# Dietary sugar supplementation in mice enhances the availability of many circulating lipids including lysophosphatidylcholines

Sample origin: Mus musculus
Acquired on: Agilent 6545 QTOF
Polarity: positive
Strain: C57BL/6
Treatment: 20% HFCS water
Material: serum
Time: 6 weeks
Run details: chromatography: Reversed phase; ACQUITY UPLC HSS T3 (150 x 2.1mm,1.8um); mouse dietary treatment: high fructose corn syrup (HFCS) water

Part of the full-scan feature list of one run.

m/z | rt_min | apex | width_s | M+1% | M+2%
924.8 | 23.33 | 1.0e4 | 2 | - | -
930.8 | 23.33 | 7.2e3 | 2 | - | -
980.9 | 23.33 | 4.0e3 | 4 | 82 | -
904.8 | 23.33 | 3.9e3 | 5 | 63 | 21
820.7 | 23.34 | 4.1e4 | 4 | 50 | 11
890.8 | 23.34 | 1.3e4 | 4 | 59 | 15
901.7 | 23.34 | 7.0e3 | 7 | 59 | 8
966.9 | 23.35 | 1.4e4 | 6 | 64 | -
896.8 | 23.35 | 9.9e4 | 5 | 57 | -
851.7 | 23.35 | 8.6e3 | 6 | 55 | 15
918.8 | 23.35 | 6.3e3 | 6 | 19 | 5
916.8 | 23.36 | 4.2e4 | 6 | - | -
930.9 | 23.36 | 1.1e4 | 3 | 58 | -
846.8 | 23.38 | 1.7e5 | 6 | 54 | 12
917.8 | 23.39 | 2.4e4 | 5 | - | -
972.8 | 23.39 | 9.7e3 | 8 | 69 | -
877.7 | 23.42 | 1.4e4 | 4 | 59 | 15
969.9 | 23.42 | 5.4e3 | 2 | - | -
872.8 | 23.43 | 3.0e5 | 6 | 56 | 14
942.9 | 23.43 | 6.6e4 | 6 | 60 | 15
956.9 | 23.43 | 1.7e4 | 4 | 55 | 18
970.9 | 23.45 | 2.8e3 | 3 | - | -
953.8 | 23.47 | 5.8e3 | 2 | - | -
922.8 | 23.48 | 5.1e5 | 5 | 65 | 21
910.8 | 23.48 | 2.7e3 | 5 | 62 | 20
980.9 | 23.48 | 2.3e3 | 3 | - | -
992.9 | 23.49 | 9.0e4 | 4 | 65 | 18
1006.9 | 23.49 | 2.2e4 | 4 | 65 | 23
927.7 | 23.49 | 1.7e4 | 6 | 58 | -
948.8 | 23.50 | 2.9e5 | 5 | 69 | 19
1018.9 | 23.50 | 3.3e4 | 5 | 67 | 21
1032.9 | 23.50 | 9.1e3 | 5 | 67 | 22
954.8 | 23.50 | 5.4e3 | 6 | - | -
953.8 | 23.53 | 8.9e3 | 6 | - | -
975.8 | 23.53 | 4.0e3 | 10 | - | -
834.8 | 23.53 | 3.4e3 | 6 | - | -
860.8 | 23.56 | 6.4e3 | 5 | 59 | 17
974.8 | 23.59 | 3.2e3 | 19 | - | -
886.8 | 23.59 | 2.8e3 | 6 | 68 | -
968.9 | 23.62 | 2.8e4 | 5 | 60 | -
929.8 | 23.62 | 1.1e4 | 4 | 61 | 17
903.7 | 23.62 | 8.9e3 | 5 | 56 | 18
982.9 | 23.62 | 7.8e3 | 5 | 67 | -
898.8 | 23.63 | 1.7e5 | 5 | 58 | -
994.9 | 23.63 | 3.3e4 | 5 | 67 | 18
1008.9 | 23.63 | 9.5e3 | 4 | 62 | 22
924.8 | 23.64 | 2.3e5 | 5 | 63 | 17
951.8 | 23.64 | 1.4e4 | 7 | 35 | -
853.7 | 23.66 | 1.0e4 | 4 | 50 | 15
906.8 | 23.66 | 4.9e3 | 3 | 53 | 16
796.7 | 23.66 | 2.1e3 | 5 | 53 | 20
822.8 | 23.67 | 6.2e4 | 4 | 49 | 11
880.7 | 23.67 | 3.4e3 | 1 | - | -
892.8 | 23.68 | 1.9e4 | 4 | 53 | 15
549.5 | 23.68 | 2.8e3 | 5 | 35 | 18
848.8 | 23.69 | 7.7e5 | 5 | 56 | 16
918.9 | 23.69 | 2.5e5 | 5 | 60 | 15
932.9 | 23.69 | 5.7e4 | 4 | 55 | 14
904.8 | 23.70 | 4.2e3 | 7 | 55 | -
575.5 | 23.71 | 6.0e3 | 6 | 39 | -
577.5 | 23.71 | 3.2e3 | 7 | 36 | -
874.8 | 23.73 | 1.7e6 | 2 | 61 | 19
944.9 | 23.73 | 4.6e5 | 6 | 72 | 20
900.8 | 23.73 | 4.2e5 | 2 | 78 | -
958.9 | 23.73 | 1.3e5 | 5 | 60 | 16
930.9 | 23.73 | 7.1e3 | 5 | 61 | -
603.5 | 23.73 | 2.4e3 | 6 | 45 | -
601.5 | 23.74 | 2.8e3 | 5 | 43 | -
874.8 | 23.75 | 1.6e6 | 4 | - | -
900.8 | 23.75 | 4.9e5 | 2 | 66 | 21
970.9 | 23.75 | 1.1e5 | 5 | 63 | 15
984.9 | 23.75 | 2.3e4 | 6 | 62 | 20
879.7 | 23.75 | 1.4e4 | 9 | 55 | 16
712.6 | 23.79 | 2.5e3 | 5 | 59 | 18
905.8 | 23.80 | 9.0e3 | 10 | 55 | -
950.8 | 23.82 | 3.6e4 | 4 | 60 | 17
976.8 | 23.82 | 3.9e3 | 5 | 91 | -
1020.9 | 23.83 | 4.7e3 | 5 | 73 | -
955.8 | 23.83 | 2.5e3 | 4 | 58 | -
836.8 | 23.84 | 5.9e3 | 4 | 57 | 15
906.8 | 23.85 | 2.4e3 | 7 | 68 | -
932.9 | 23.86 | 7.9e3 | 6 | 66 | -
726.6 | 23.86 | 2.8e3 | 5 | 55 | 15
862.8 | 23.87 | 2.5e4 | 5 | 53 | 13
888.8 | 23.88 | 2.0e4 | 5 | 60 | 17
958.9 | 23.88 | 8.4e3 | 6 | - | -
952.8 | 23.88 | 7.1e3 | 5 | 82 | -
367.3 | 23.89 | 2.6e3 | 4 | 23 | -
971.9 | 23.90 | 1.8e4 | 5 | - | -
931.8 | 23.90 | 9.8e3 | 5 | 60 | 16
1022.9 | 23.91 | 2.2e3 | 8 | 72 | 29
996.9 | 23.92 | 4.0e4 | 3 | 65 | 19
693.6 | 23.92 | 2.6e4 | 3 | 45 | 10
1010.9 | 23.92 | 1.0e4 | 4 | 69 | 20
243.2 | 23.93 | 2.6e3 | 4 | 20 | 24
954.8 | 23.93 | 2.4e3 | 7 | - | -
688.6 | 23.93 | 8.8e5 | 4 | 48 | 11
369.4 | 23.93 | 4.5e5 | 4 | 26 | 3
926.8 | 23.93 | 1.5e5 | 6 | 61 | 15
671.6 | 23.93 | 6.7e3 | 4 | 60 | 13
161.1 | 23.93 | 6.0e3 | 4 | 14 | 17
175.1 | 23.93 | 3.7e3 | 4 | - | -
257.2 | 23.93 | 2.3e3 | 3 | 27 | -
881.8 | 23.95 | 1.5e4 | 2 | 54 | 15
880.8 | 23.95 | 3.1e3 | 1 | - | -
876.8 | 23.96 | 1.8e6 | 2 | - | -
824.8 | 23.96 | 5.4e3 | 6 | 56 | -
894.9 | 23.96 | 2.4e3 | 6 | 58 | 20
922.9 | 23.97 | 9.0e3 | 6 | 21 | -
936.9 | 23.97 | 2.2e3 | 7 | 21 | -
716.6 | 23.98 | 6.2e3 | 1 | - | -
876.8 | 23.99 | 2.9e6 | 2 | 62 | 18
850.8 | 23.99 | 2.1e5 | 6 | 55 | 11
920.9 | 23.99 | 6.6e4 | 6 | 56 | -
934.9 | 23.99 | 1.5e4 | 6 | 47 | -
946.9 | 24.00 | 9.0e5 | 6 | 66 | 22
960.9 | 24.00 | 2.3e5 | 6 | 64 | 16
932.9 | 24.00 | 1.7e4 | 5 | 56 | -
577.5 | 24.00 | 1.6e4 | 5 | 34 | 7
917.8 | 24.00 | 4.6e3 | 5 | 74 | -
902.8 | 24.02 | 1.2e6 | 5 | 65 | 22
603.5 | 24.02 | 1.2e4 | 5 | 40 | 10
972.9 | 24.03 | 3.4e5 | 6 | 65 | 18
986.9 | 24.03 | 7.1e4 | 6 | 60 | 15
930.8 | 24.03 | 7.7e3 | 9 | 24 | -
958.9 | 24.03 | 5.1e3 | 6 | - | -
714.6 | 24.08 | 1.4e6 | 6 | 51 | 13
370.4 | 24.08 | 1.4e5 | 6 | - | -
175.1 | 24.08 | 4.7e3 | 6 | - | -
697.6 | 24.08 | 6.7e3 | 6 | 45 | 13
257.2 | 24.08 | 2.6e3 | 6 | - | -
741.6 | 24.08 | 2.3e3 | 6 | 42 | 15
907.8 | 24.09 | 5.9e3 | 5 | 59 | 18
928.8 | 24.10 | 3.5e4 | 5 | 68 | -
998.9 | 24.10 | 9.8e3 | 5 | 69 | 26
1012.9 | 24.10 | 3.1e3 | 6 | 64 | 25
719.6 | 24.11 | 2.2e4 | 4 | 48 | 11
864.8 | 24.11 | 6.4e3 | 2 | - | -
954.9 | 24.12 | 3.3e3 | 6 | 81 | -
908.8 | 24.12 | 2.9e3 | 2 | - | -
702.6 | 24.13 | 1.8e4 | 4 | 46 | 9
890.8 | 24.14 | 2.7e4 | 4 | 55 | 15
864.8 | 24.14 | 8.9e3 | 3 | 52 | 17
934.9 | 24.14 | 4.4e3 | 6 | 68 | -
664.6 | 24.15 | 5.4e4 | 3 | 41 | 9
383.4 | 24.15 | 1.2e4 | 5 | 26 | 5
916.8 | 24.15 | 5.1e3 | 4 | 75 | -
369.4 | 24.17 | 9.2e5 | 2 | - | -
728.6 | 24.17 | 2.2e4 | 4 | 47 | 11
695.6 | 24.17 | 1.6e4 | 2 | 43 | -
1368.2 | 24.17 | 2.1e3 | 3 | 89 | -
690.6 | 24.18 | 1.3e6 | 2 | - | -
690.6 | 24.20 | 2.7e6 | 2 | 56 | 13
259.2 | 24.21 | 5.7e3 | 6 | - | -
229.2 | 24.21 | 4.8e3 | 7 | 23 | -
219.2 | 24.21 | 4.7e3 | 7 | 19 | -
287.3 | 24.21 | 4.6e3 | 5 | - | -
233.2 | 24.21 | 4.2e3 | 6 | 23 | -
179.2 | 24.21 | 2.9e3 | 7 | 16 | -
369.4 | 24.22 | 2.0e6 | 5 | 27 | 3
673.6 | 24.22 | 4.5e4 | 6 | 41 | 8
161.1 | 24.22 | 2.7e4 | 6 | - | -
257.2 | 24.22 | 8.6e3 | 6 | 19 | -
1041.9 | 24.22 | 8.1e3 | 6 | 71 | 25
215.2 | 24.22 | 6.8e3 | 6 | 19 | -
217.2 | 24.22 | 5.0e3 | 7 | 15 | -
189.2 | 24.22 | 4.6e3 | 7 | 14 | 24
193.2 | 24.22 | 4.2e3 | 7 | 15 | -
273.3 | 24.22 | 3.4e3 | 7 | - | -
165.2 | 24.22 | 3.3e3 | 7 | 21 | -
221.2 | 24.22 | 2.4e3 | 6 | 16 | -
159.1 | 24.22 | 2.1e3 | 6 | - | -
207.2 | 24.22 | 2.1e3 | 7 | - | -
151.1 | 24.23 | 2.9e3 | 6 | - | -
175.1 | 24.23 | 1.6e4 | 6 | 14 | 11
243.2 | 24.23 | 1.0e4 | 6 | 17 | 21
203.2 | 24.23 | 5.4e3 | 6 | 17 | -
201.2 | 24.23 | 4.3e3 | 6 | 17 | -
305.2 | 24.23 | 3.8e3 | 7 | - | -
163.1 | 24.23 | 3.4e3 | 7 | 16 | -
205.2 | 24.23 | 3.3e3 | 6 | - | -
261.3 | 24.23 | 2.6e3 | 7 | - | -
386.4 | 24.23 | 2.5e3 | 8 | 35 | -
247.2 | 24.24 | 5.3e3 | 6 | 22 | 19
162.1 | 24.24 | 3.2e3 | 7 | - | -
718.6 | 24.25 | 3.5e3 | 7 | - | -
904.8 | 24.28 | 3.2e5 | 5 | 68 | 17
878.8 | 24.28 | 1.5e5 | 5 | 54 | 12
930.9 | 24.28 | 6.2e4 | 5 | 65 | 18
852.8 | 24.28 | 4.6e3 | 5 | 65 | 17
922.9 | 24.28 | 2.6e3 | 5 | 58 | 21
960.9 | 24.28 | 2.1e3 | 5 | 67 | -
974.9 | 24.29 | 1.4e5 | 4 | 61 | 16
948.9 | 24.29 | 6.0e4 | 4 | 63 | 15
988.9 | 24.29 | 3.0e4 | 4 | 60 | 17
1000.9 | 24.29 | 1.8e4 | 4 | 63 | 21
962.9 | 24.29 | 1.3e4 | 5 | 55 | 14
1014.9 | 24.29 | 3.7e3 | 6 | 72 | 27
909.8 | 24.32 | 8.0e3 | 4 | 57 | 20
883.8 | 24.32 | 2.2e3 | 4 | 64 | 21
